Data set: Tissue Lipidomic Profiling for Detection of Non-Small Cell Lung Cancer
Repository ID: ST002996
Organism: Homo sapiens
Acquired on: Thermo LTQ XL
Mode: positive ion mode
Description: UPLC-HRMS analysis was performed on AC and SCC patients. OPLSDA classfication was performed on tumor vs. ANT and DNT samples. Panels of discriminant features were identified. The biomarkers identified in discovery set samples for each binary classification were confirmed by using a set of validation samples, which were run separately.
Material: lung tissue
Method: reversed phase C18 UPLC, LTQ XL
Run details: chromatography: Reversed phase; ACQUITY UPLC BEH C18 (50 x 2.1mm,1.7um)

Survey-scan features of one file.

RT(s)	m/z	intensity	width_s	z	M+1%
902	852.6966	1.3e5	11	1	26
905	632.6435	3.4e5	11	1	42
905	666.6125	1.9e5	11	1	34
905	846.6353	1.8e5	16	1	28
905	854.7109	1.1e5	11	1	25
905	385.3553	7.1e4	30	-	-
908	606.6271	4.0e5	11	1	42
908	831.7091	2.6e5	8	1	39
908	798.6957	2.5e5	8	-	-
908	102.1283	2.3e5	29	-	-
908	772.2848	7.0e4	11	1	54
911	670.6187	7.4e4	8	1	22
913	648.6385	3.0e6	11	1	46
913	841.7268	5.7e5	11	1	53
913	630.6271	3.6e5	11	1	36
916	815.7124	1.3e7	13	1	52
916	622.6210	7.2e5	11	1	42
916	121.1232	3.5e5	24	-	-
916	828.6980	1.3e5	11	1	45
916	674.6520	1.0e5	8	1	27
921	102.1284	2.2e5	24	-	-
924	620.6420	1.1e5	8	1	27
926	812.7119	5.5e5	11	-	-
926	650.6528	3.9e5	8	1	1
926	121.1233	2.9e5	11	-	-
926	651.6561	1.6e5	11	-	-
926	536.5827	1.6e5	11	1	28
929	662.6528	1.1e5	11	1	28
932	636.6382	7.4e5	11	1	45
935	829.7278	5.8e5	11	1	56
935	642.6116	2.5e5	11	1	35
935	666.6469	6.4e4	8	-	-
937	812.6677	2.0e5	16	1	51
937	874.6654	8.8e4	16	1	22
940	980.2934	6.1e5	11	1	94
940	634.6582	4.6e5	11	1	45
943	121.1232	3.5e5	22	-	-
943	676.6681	1.1e5	13	1	24
945	632.6420	1.6e5	8	1	28
948	650.6535	2.1e6	11	1	46
